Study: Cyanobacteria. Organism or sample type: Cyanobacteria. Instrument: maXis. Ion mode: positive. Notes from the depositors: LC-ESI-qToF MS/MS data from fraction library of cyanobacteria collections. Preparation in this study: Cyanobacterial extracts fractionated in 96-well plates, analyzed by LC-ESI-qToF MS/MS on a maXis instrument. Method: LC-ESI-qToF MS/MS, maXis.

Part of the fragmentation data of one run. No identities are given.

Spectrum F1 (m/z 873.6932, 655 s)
{158.965:22; 226.952:62; 265.963:15; 362.925:22; 441.299:60; 443.292:19; 455.312:100; 456.312:30; 457.313:21; 566.891:16}

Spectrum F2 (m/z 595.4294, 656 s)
{173.077:44; 226.949:70; 246.239:49; 252.875:60; 321.954:44; 362.922:100; 388.857:47; 494.563:50; 525.283:57; 593.375:68}

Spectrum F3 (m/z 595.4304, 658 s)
{184.888:24; 216.146:21; 226.953:100; 362.925:58; 425.180:22; 430.915:26; 456.843:31; 525.290:26; 526.291:28; 552.981:22}

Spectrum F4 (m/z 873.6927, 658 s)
{226.949:70; 362.927:24; 430.912:13; 438.503:25; 441.296:66; 442.297:27; 455.312:100; 456.313:38; 524.852:13; 741.881:15}

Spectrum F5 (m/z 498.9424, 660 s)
{158.964:16; 226.951:100; 294.940:10; 333.114:7; 362.927:24; 430.912:7; 455.312:48; 456.319:14; 496.547:8; 497.269:8}

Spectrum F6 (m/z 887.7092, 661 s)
{79.987:11; 226.954:36; 265.970:10; 315.165:9; 430.913:19; 455.312:100; 456.313:58; 522.596:14; 661.798:11; 834.404:13}

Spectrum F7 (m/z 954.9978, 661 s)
{158.964:11; 226.953:28; 362.926:11; 401.950:10; 430.915:16; 522.596:100; 523.596:42; 524.601:30; 525.387:10; 536.616:10}

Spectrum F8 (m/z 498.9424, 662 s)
{158.962:19; 226.951:100; 362.927:20; 402.286:7; 455.314:53; 456.317:15; 457.311:12; 495.536:13; 495.572:12; 497.276:16}

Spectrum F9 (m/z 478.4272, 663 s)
{167.038:37; 275.166:34; 311.203:32; 337.150:29; 418.673:36; 441.295:100; 460.283:40; 475.355:31; 476.317:40; 476.423:29}

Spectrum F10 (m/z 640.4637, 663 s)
{129.987:44; 208.144:47; 226.953:69; 269.996:46; 283.260:51; 355.069:48; 401.919:51; 569.298:63; 569.330:68; 637.387:100}

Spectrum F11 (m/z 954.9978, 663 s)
{226.951:16; 227.950:5; 336.922:6; 362.924:20; 430.914:7; 469.923:8; 522.596:100; 523.599:29; 524.605:17; 716.798:6}

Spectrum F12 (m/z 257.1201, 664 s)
{134.092:72; 190.900:69; 199.138:74; 212.128:74; 213.135:90; 255.134:100; 255.223:78}

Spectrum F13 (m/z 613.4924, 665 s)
{243.128:18; 255.135:43; 313.217:16; 339.193:46; 340.202:18; 357.202:100; 358.211:15; 511.370:27; 595.433:16; 611.338:14}

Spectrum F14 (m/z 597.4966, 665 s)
{158.964:7; 226.952:10; 227.955:6; 236.096:7; 301.204:7; 341.208:42; 342.212:19; 362.928:13; 430.910:13; 595.382:100}

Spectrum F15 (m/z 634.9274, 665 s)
{158.966:37; 160.979:12; 226.952:100; 227.955:16; 336.231:11; 362.925:69; 363.924:13; 430.914:68; 430.962:11; 569.317:22}

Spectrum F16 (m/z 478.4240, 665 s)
{142.164:36; 184.897:33; 254.283:47; 271.981:32; 301.954:34; 409.278:32; 430.936:33; 437.300:33; 441.297:100; 446.280:38}

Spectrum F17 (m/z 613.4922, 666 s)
{135.006:29; 226.948:34; 270.978:44; 339.190:59; 340.199:33; 357.204:100; 511.373:42; 610.838:28; 611.332:28; 611.456:31}

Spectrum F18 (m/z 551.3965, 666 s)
{122.096:64; 173.047:34; 200.951:31; 287.150:34; 306.327:32; 425.217:32; 481.268:100; 504.236:32; 507.902:33; 548.593:42}

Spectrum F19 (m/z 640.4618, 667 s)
{139.075:46; 226.948:100; 265.956:48; 270.981:50; 284.267:63; 401.948:47; 430.920:72; 470.129:52; 569.310:71; 638.537:57}

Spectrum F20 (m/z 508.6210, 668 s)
{144.072:47; 175.954:46; 256.287:61; 279.151:45; 417.240:45; 441.295:100; 442.288:58; 471.104:46; 471.798:47; 505.337:58}

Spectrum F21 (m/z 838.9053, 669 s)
{226.951:100; 294.939:23; 362.925:60; 430.910:61; 498.894:24; 566.884:25; 702.860:84; 770.842:32; 771.482:18; 772.482:19}

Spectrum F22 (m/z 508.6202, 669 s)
{282.315:49; 299.699:30; 401.803:29; 425.184:33; 433.744:27; 437.242:66; 440.154:30; 441.292:100; 442.298:52; 506.315:46}

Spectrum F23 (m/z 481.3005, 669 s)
{127.149:22; 133.084:22; 188.103:19; 311.182:24; 436.338:19; 441.296:100; 442.302:44; 464.511:21; 478.225:19; 479.248:34}

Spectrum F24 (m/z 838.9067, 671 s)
{158.964:23; 226.953:100; 430.915:38; 498.902:15; 537.914:17; 566.889:55; 634.874:31; 702.865:82; 770.853:17; 836.567:17}

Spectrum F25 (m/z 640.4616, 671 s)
{156.071:27; 170.055:28; 226.949:100; 232.976:27; 265.962:28; 275.117:30; 300.969:28; 511.387:33; 569.316:46; 595.429:32}

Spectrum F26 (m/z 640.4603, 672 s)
{197.973:66; 226.955:100; 283.263:58; 301.218:47; 303.151:47; 368.968:61; 430.903:48; 478.554:53; 569.315:62; 637.442:53}

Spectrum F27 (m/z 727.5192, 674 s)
{320.865:47; 388.836:42; 456.834:52; 657.367:40; 658.371:55; 685.438:100; 686.446:40; 687.443:40; 723.509:40; 725.440:44}

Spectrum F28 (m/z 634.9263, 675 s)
{108.082:14; 158.963:40; 193.073:12; 226.952:100; 362.927:64; 401.944:21; 430.913:71; 431.919:13; 617.430:11; 633.407:18}

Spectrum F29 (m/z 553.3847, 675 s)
{441.220:8; 442.219:4; 497.278:100; 498.282:29; 499.287:7; 550.629:13; 551.354:54; 551.432:5; 551.624:6; 551.832:4}

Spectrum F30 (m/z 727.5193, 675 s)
{216.922:72; 226.954:100; 269.964:50; 295.188:47; 362.934:62; 430.915:52; 457.856:49; 524.834:49; 685.433:80; 686.435:79}
